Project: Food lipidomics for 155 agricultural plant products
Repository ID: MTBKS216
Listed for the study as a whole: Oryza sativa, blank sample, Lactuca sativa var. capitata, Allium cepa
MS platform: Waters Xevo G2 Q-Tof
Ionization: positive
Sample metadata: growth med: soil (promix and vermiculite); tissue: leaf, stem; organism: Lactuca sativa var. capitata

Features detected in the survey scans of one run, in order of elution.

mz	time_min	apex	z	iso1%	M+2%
609.442	2.97	7.1e2	-	-	-
797.540	2.97	6.2e2	-	-	-
791.549	2.97	3.5e2	-	-	-
860.569	2.99	7.8e2	-	-	-
780.541	2.99	6.2e2	-	-	-
609.468	3.01	4.1e2	-	-	-
795.544	3.02	5.0e2	-	-	-
420.780	3.02	8.2e2	-	-	-
221.153	3.02	7.0e2	-	-	-
884.582	3.02	3.3e2	-	-	-
618.434	3.02	3.2e2	-	-	-
439.357	3.03	1.4e3	-	-	-
434.304	3.03	9.8e2	-	-	-
280.158	3.03	6.6e2	-	-	-
433.291	3.03	5.1e2	-	-	-
761.500	3.03	5.0e2	-	-	-
443.797	3.03	3.6e2	-	-	-
617.412	3.03	3.1e2	-	-	-
434.295	3.05	1.4e3	-	-	-
350.259	3.05	1.2e3	-	-	-
350.768	3.05	1.1e3	-	-	-
770.548	3.05	5.4e2	-	-	-
184.074	3.08	1.3e3	-	-	-
491.351	3.08	8.0e2	-	-	-
588.450	3.08	6.5e2	-	-	-
342.273	3.08	6.2e2	-	-	-
970.591	3.08	4.3e2	-	-	-
812.557	3.08	4.3e2	-	-	-
697.477	3.08	3.1e2	-	-	-
181.123	3.11	1.5e3	-	-	-
450.355	3.11	1.4e3	-	-	-
771.519	3.11	5.7e2	-	-	-
411.786	3.11	5.1e2	-	-	-
823.585	3.11	4.1e2	-	-	-
813.513	3.14	1.2e3	-	-	-
413.269	3.14	1.1e3	-	-	-
822.569	3.14	9.1e2	-	-	-
191.069	3.14	8.3e2	-	-	-
770.510	3.14	4.4e2	-	-	-
613.483	3.17	1.3e3	1	29	-
836.565	3.17	1.2e3	-	-	-
816.545	3.17	1.1e3	1	45	102
791.516	3.17	7.5e2	-	-	-
788.543	3.17	7.2e2	-	-	-
690.503	3.17	6.8e2	-	-	-
776.548	3.17	4.9e2	-	-	-
429.798	3.19	1.5e3	-	-	-
782.536	3.19	1.4e3	-	-	-
582.405	3.19	1.3e3	-	-	-
408.772	3.19	1.2e3	-	-	-
801.544	3.19	1.0e3	-	-	-
775.521	3.19	8.1e2	-	-	-
611.462	3.19	7.8e2	-	-	-
828.510	3.19	4.5e2	-	-	-
629.473	3.19	4.3e2	-	-	-
565.401	3.20	1.3e3	-	-	-
754.504	3.20	1.2e3	-	-	-
847.583	3.20	9.5e2	-	-	-
787.552	3.20	8.8e2	-	-	-
188.959	3.20	7.4e2	-	-	-
816.527	3.20	7.1e2	-	-	-
190.960	3.20	6.9e2	-	-	-
885.617	3.20	4.0e2	-	-	-
149.932	3.23	8.6e2	-	-	-
142.028	3.23	8.3e2	-	-	-
147.933	3.23	7.3e2	-	-	-
184.078	3.23	6.6e2	-	-	-
884.594	3.23	5.9e2	-	-	-
748.494	3.23	5.3e2	-	-	-
702.486	3.23	4.6e2	-	-	-
792.538	3.23	3.8e2	-	-	-
423.313	3.25	1.2e3	-	-	-
331.274	3.25	7.7e2	-	-	-
845.517	3.25	6.9e2	-	-	-
804.530	3.25	6.2e2	-	-	-
782.509	3.28	1.3e3	-	-	-
791.548	3.28	8.6e2	-	-	-
712.488	3.28	8.3e2	-	-	-
753.514	3.28	7.3e2	-	-	-
714.496	3.28	7.0e2	-	-	-
948.621	3.28	5.2e2	-	-	-
615.501	3.28	4.7e2	-	-	-
829.591	3.28	9.7e2	-	-	-
835.521	3.28	5.8e2	-	-	-
335.263	3.28	5.6e2	-	-	-
435.809	3.28	5.4e2	-	-	-
409.380	3.28	5.3e2	-	-	-
783.522	3.28	5.1e2	-	-	-
410.785	3.28	4.2e2	-	-	-
613.455	3.28	4.0e2	-	-	-
840.553	3.31	1.5e3	-	-	-
767.485	3.31	1.3e3	-	-	-
589.469	3.31	4.1e2	-	-	-
170.126	3.32	5.0e2	-	-	-
750.500	3.34	5.3e2	-	-	-
773.566	3.34	4.2e2	-	-	-
713.492	3.34	3.0e2	-	-	-
822.547	3.35	6.8e2	-	-	-
842.560	3.35	4.8e2	-	-	-
170.134	3.35	3.5e2	-	-	-
427.301	3.35	3.2e2	-	-	-
409.779	3.38	1.4e3	-	-	-
822.531	3.38	1.1e3	-	-	-
799.559	3.38	1.0e3	-	-	-
714.506	3.38	8.8e2	-	-	-
712.500	3.38	6.7e2	-	-	-
587.449	3.38	5.7e2	-	-	-
829.606	3.38	5.3e2	-	-	-
971.558	3.41	1.6e3	-	-	-
392.780	3.41	1.1e3	-	-	-
952.606	3.41	8.5e2	-	-	-
442.807	3.41	8.2e2	-	-	-
188.960	3.41	7.8e2	-	-	-
414.307	3.44	1.1e3	-	-	-
190.956	3.44	4.9e2	-	-	-
627.479	3.46	1.5e3	-	-	-
135.119	3.46	1.1e3	-	-	-
187.150	3.46	6.9e2	-	-	-
306.274	3.46	3.7e2	-	-	-
787.531	3.49	1.3e3	-	-	-
722.506	3.49	1.2e3	-	-	-
333.254	3.49	1.0e3	-	-	-
147.120	3.49	4.2e2	-	-	-
445.371	3.57	1.4e3	-	-	-
803.541	3.57	1.1e3	-	-	-
779.430	3.60	1.3e3	-	-	-
813.545	3.60	4.7e2	-	-	-
147.934	3.64	7.4e2	-	-	-
149.932	3.64	6.9e2	-	-	-
1475.021	3.67	1.1e3	-	-	-
1502.028	3.74	8.5e2	-	-	-
806.525	3.74	6.7e2	-	-	-
549.399	3.74	6.4e2	-	-	-
1494.024	3.79	1.5e3	-	-	-
780.784	3.79	1.0e3	-	-	-
1451.015	3.86	1.6e3	1	44	-
1417.019	3.86	5.3e2	-	-	-
811.570	3.86	4.9e2	-	-	-
849.568	3.86	4.4e2	-	-	-
839.601	3.89	7.4e2	-	-	-
908.629	3.93	1.4e3	-	-	-
1530.045	3.96	8.0e2	-	-	-
1508.099	3.96	7.1e2	-	-	-
1528.107	4.00	8.6e2	-	-	-
553.444	4.07	9.7e2	-	-	-
602.524	4.11	1.2e3	-	-	-
904.561	4.11	1.1e3	-	-	-
413.801	4.11	1.1e3	-	-	-
426.303	4.11	7.8e2	-	-	-
774.587	4.14	6.2e2	-	-	-
1566.115	4.18	8.2e2	-	-	-
851.614	4.18	5.0e2	-	-	-
339.283	4.22	1.4e3	-	-	-
949.598	4.22	9.6e2	-	-	-
759.737	4.22	7.5e2	-	-	-
741.515	4.22	6.4e2	-	-	-
1485.089	4.25	6.5e2	-	-	-
1526.107	4.29	1.3e3	-	-	-
806.570	4.29	7.2e2	-	-	-
413.796	4.29	7.2e2	2	57	-
149.932	4.29	5.5e2	-	-	-
615.485	4.32	8.7e2	-	-	-
843.642	4.36	1.3e3	-	-	-
903.577	4.36	1.0e3	-	-	-
147.933	4.36	9.4e2	-	-	-
792.577	4.36	6.7e2	-	-	-
815.558	4.36	4.8e2	-	-	-
702.504	4.36	3.7e2	-	-	-
912.663	4.42	6.1e2	-	-	-
188.957	4.42	4.9e2	-	-	-
965.617	4.42	4.6e2	-	-	-
840.646	4.47	1.5e3	-	-	-
339.295	4.47	1.2e3	-	-	-
803.563	4.47	5.7e2	-	-	-
886.577	4.47	3.6e2	-	-	-
952.523	4.50	8.8e2	-	-	-
716.514	4.53	1.4e3	-	-	-
335.257	4.56	1.4e3	-	-	-
673.556	4.56	1.4e3	-	-	-
594.507	4.56	1.2e3	-	-	-
905.493	4.56	9.6e2	-	-	-
898.667	4.56	7.0e2	-	-	-
761.468	4.56	5.6e2	-	-	-
149.932	4.60	9.1e2	-	-	-
405.375	4.60	6.4e2	-	-	-
617.492	4.60	4.8e2	-	-	-
1547.192	4.60	4.5e2	-	-	-
819.642	4.60	3.9e2	-	-	-
790.604	4.63	6.7e2	-	-	-
947.587	4.66	7.2e2	-	-	-
776.616	4.69	1.5e3	-	-	-
779.542	4.69	1.1e3	-	-	-
792.557	4.69	7.3e2	-	-	-
867.648	4.69	5.1e2	-	-	-
947.560	4.69	3.4e2	-	-	-
691.505	4.72	8.4e2	-	-	-
778.528	4.75	7.6e2	-	-	-
465.844	4.75	6.5e2	-	-	-
705.521	4.75	3.1e2	-	-	-
622.540	4.77	8.9e2	-	-	-
805.564	4.77	5.4e2	-	-	-
601.419	4.77	3.6e2	-	-	-
313.276	4.81	1.3e3	-	-	-
896.661	4.81	1.1e3	-	-	-
147.931	4.81	8.9e2	-	-	-
712.484	4.81	8.7e2	-	-	-
648.544	4.81	6.0e2	-	-	-
796.596	4.81	4.6e2	-	-	-
574.488	4.84	1.4e3	-	-	-
948.592	4.84	4.5e2	-	-	-
990.719	4.87	1.3e3	-	-	-
391.283	4.87	1.0e3	1	42	-
575.485	4.87	1.0e3	-	-	-
624.556	4.87	7.6e2	-	-	-
932.618	4.87	5.1e2	-	-	-
575.516	4.87	5.1e2	-	-	-
678.584	4.87	4.3e2	-	-	-
977.635	4.87	4.3e2	-	-	-
933.551	4.87	4.0e2	-	-	-
550.422	4.90	1.3e3	-	-	-
843.599	4.90	1.2e3	-	-	-
714.501	4.90	9.1e2	-	-	-
567.420	4.90	7.3e2	-	-	-
870.575	4.90	7.2e2	-	-	-
640.506	4.90	7.2e2	-	-	-
712.504	4.90	5.6e2	-	-	-
188.960	4.90	5.3e2	-	-	-
932.577	4.90	3.6e2	-	-	-
800.614	4.93	1.1e3	-	-	-
716.525	4.93	5.9e2	-	-	-
951.590	4.93	5.6e2	-	-	-
378.330	4.93	5.4e2	2	53	-
839.652	4.93	5.3e2	-	-	-
688.489	4.93	3.7e2	-	-	-
449.339	4.95	6.7e2	-	-	-
778.555	4.95	4.3e2	-	-	-
129.102	4.95	3.0e2	-	-	-
190.958	4.97	8.3e2	-	-	-
170.129	4.97	7.9e2	-	-	-
660.566	4.97	7.4e2	-	-	-
924.712	4.97	5.6e2	-	-	-
661.561	4.97	4.3e2	-	-	-
567.407	4.97	4.0e2	-	-	-
535.474	4.99	1.5e3	-	-	-
896.687	4.99	9.0e2	-	-	-
817.573	4.99	7.8e2	-	-	-
463.412	4.99	7.0e2	-	-	-
550.489	4.99	4.4e2	-	-	-
977.648	4.99	4.3e2	-	-	-
622.538	5.00	1.0e3	-	-	-
552.440	5.00	1.0e3	-	-	-
912.542	5.00	9.3e2	-	-	-
763.607	5.00	6.7e2	-	-	-
905.566	5.00	5.9e2	-	-	-
167.036	5.00	3.8e2	-	-	-
931.531	5.00	3.1e2	-	-	-
979.629	5.00	3.1e2	-	-	-
169.133	5.00	3.0e2	-	-	-
430.377	5.01	1.4e3	-	-	-
826.594	5.01	6.6e2	-	-	-
585.433	5.01	3.6e2	-	-	-
785.577	5.02	1.2e3	-	-	-
1016.736	5.02	9.4e2	-	-	-
852.661	5.02	7.6e2	-	-	-
856.681	5.02	5.0e2	-	-	-
680.601	5.05	1.3e3	-	-	-
598.457	5.05	1.0e3	-	-	-
774.614	5.05	6.8e2	-	-	-
991.644	5.05	3.7e2	-	-	-
926.530	5.08	1.5e3	1	78	-
842.589	5.08	1.4e3	-	-	-
595.521	5.08	1.0e3	-	-	-
598.432	5.08	9.0e2	-	-	-
599.450	5.08	6.3e2	-	-	-
169.137	5.08	3.8e2	-	-	-
597.474	5.11	9.8e2	-	-	-
917.586	5.11	6.7e2	-	-	-
581.473	5.11	5.0e2	-	-	-
735.592	5.11	4.9e2	-	-	-
486.432	5.13	1.3e3	-	-	-
147.935	5.13	6.0e2	-	-	-
445.374	5.13	5.4e2	-	-	-
840.655	5.16	7.3e2	-	-	-
873.560	5.16	5.9e2	-	-	-
963.578	5.16	4.2e2	-	-	-
681.622	5.19	7.4e2	-	-	-
1464.999	5.19	6.6e2	-	-	-
1573.152	5.19	6.3e2	-	-	-
896.670	5.21	8.6e2	-	-	-
616.253	5.21	5.6e2	-	-	-
898.414	5.21	5.5e2	-	-	-
1342.309	5.23	1.3e3	-	-	-
894.006	5.23	8.2e2	-	-	-
894.162	5.23	6.1e2	-	-	-
894.300	5.24	9.8e2	-	-	-
1342.808	5.24	5.9e2	-	-	-
655.595	5.24	5.6e2	-	-	-
895.810	5.24	5.4e2	-	-	-
981.525	5.26	9.2e2	-	-	-
568.433	5.28	8.1e2	-	-	-
903.538	5.28	6.6e2	-	-	-
787.604	5.31	1.4e3	-	-	-
662.575	5.31	5.0e2	-	-	-
149.935	5.31	4.2e2	-	-	-
925.539	5.31	4.1e2	-	-	-
799.593	5.33	1.1e3	-	-	-
170.125	5.33	3.7e2	-	-	-
783.581	5.37	1.3e3	-	-	-
1011.624	5.37	1.0e3	-	-	-
445.371	5.37	8.4e2	-	-	-
717.556	5.37	6.5e2	-	-	-
147.933	5.37	6.4e2	-	-	-
842.591	5.37	6.0e2	-	-	-
577.519	5.39	1.5e3	-	-	-
866.656	5.39	1.1e3	-	-	-
784.587	5.39	1.1e3	-	-	-
964.584	5.39	7.6e2	-	-	-
696.654	5.42	1.3e3	-	-	-
870.614	5.42	1.0e3	-	-	-
856.673	5.42	5.7e2	-	-	-
694.636	5.46	9.1e2	-	-	-
191.107	5.46	9.1e2	-	-	-
665.627	5.46	7.4e2	-	-	-
597.419	5.46	7.0e2	-	-	-
599.497	5.46	6.3e2	-	-	-
643.517	5.46	6.2e2	-	-	-
757.556	5.49	1.1e3	-	-	-
867.540	5.49	9.1e2	-	-	-
829.638	5.49	8.6e2	-	-	-
778.524	5.49	5.3e2	-	-	-
177.166	5.49	5.1e2	-	-	-
688.492	5.49	4.8e2	-	-	-
778.545	5.52	6.0e2	-	-	-
874.611	5.52	4.3e2	-	-	-
663.593	5.54	7.7e2	-	-	-
790.623	5.54	4.2e2	-	-	-
869.657	5.57	8.5e2	-	-	-
937.532	5.57	7.9e2	-	-	-
1024.753	5.57	6.3e2	-	-	-
917.534	5.57	4.7e2	-	-	-
714.495	5.61	1.0e3	-	-	-
568.428	5.61	9.8e2	-	-	-
784.537	5.61	5.9e2	-	-	-
846.622	5.61	3.7e2	-	-	-
786.615	5.63	9.1e2	-	-	-
149.928	5.63	8.1e2	-	-	-
830.687	5.63	6.0e2	-	-	-
666.623	5.63	5.8e2	-	-	-
691.499	5.63	4.0e2	-	-	-
945.551	5.63	3.6e2	-	-	-
952.737	5.63	3.4e2	-	-	-
845.608	5.65	1.3e3	-	-	-
425.800	5.65	5.9e2	-	-	-
568.414	5.65	5.8e2	-	-	-
395.358	5.65	4.0e2	-	-	-
858.592	5.65	3.9e2	-	-	-
1003.766	5.67	1.5e3	-	-	-
992.615	5.67	1.4e3	-	-	-
397.401	5.67	1.4e3	-	-	-
783.567	5.67	1.1e3	-	-	-
781.546	5.67	1.0e3	-	-	-
1367.264	5.67	8.1e2	-	-	-
190.958	5.67	7.4e2	-	-	-
1192.840	5.67	5.6e2	-	-	-
597.477	5.67	4.6e2	-	-	-
1578.144	5.67	3.4e2	-	-	-
996.787	5.69	9.3e2	-	-	-
687.624	5.69	9.3e2	-	-	-
779.522	5.69	5.0e2	-	-	-
946.574	5.69	3.6e2	-	-	-
169.133	5.69	3.5e2	-	-	-
787.711	5.69	3.4e2	-	-	-
770.642	5.71	9.8e2	-	-	-
804.667	5.71	9.7e2	-	-	-
575.504	5.71	7.3e2	-	-	-
760.563	5.74	1.1e3	-	-	-
894.705	5.74	8.1e2	-	-	-
147.935	5.74	4.7e2	-	-	-
787.596	5.77	7.2e2	-	-	-
889.576	5.80	1.3e3	-	-	-
841.635	5.80	1.1e3	-	-	-
781.557	5.80	7.8e2	-	-	-
713.493	5.80	5.1e2	-	-	-
716.532	5.80	4.6e2	-	-	-
806.535	5.80	4.2e2	-	-	-
576.511	5.80	4.0e2	-	-	-
903.565	5.84	1.3e3	-	-	-
844.596	5.84	1.1e3	-	-	-
871.709	5.84	7.8e2	-	-	-
188.963	5.84	5.1e2	-	-	-
936.590	5.87	1.5e3	-	-	-
784.569	5.87	1.1e3	-	-	-
901.534	5.87	6.9e2	-	-	-
1000.765	5.87	5.2e2	-	-	-
601.421	5.87	5.0e2	-	-	-
149.931	5.90	9.3e2	-	-	-
761.569	5.90	4.0e2	-	-	-
778.519	5.90	3.9e2	-	-	-
756.556	5.93	1.5e3	1	46	-
809.552	5.93	5.3e2	-	-	-
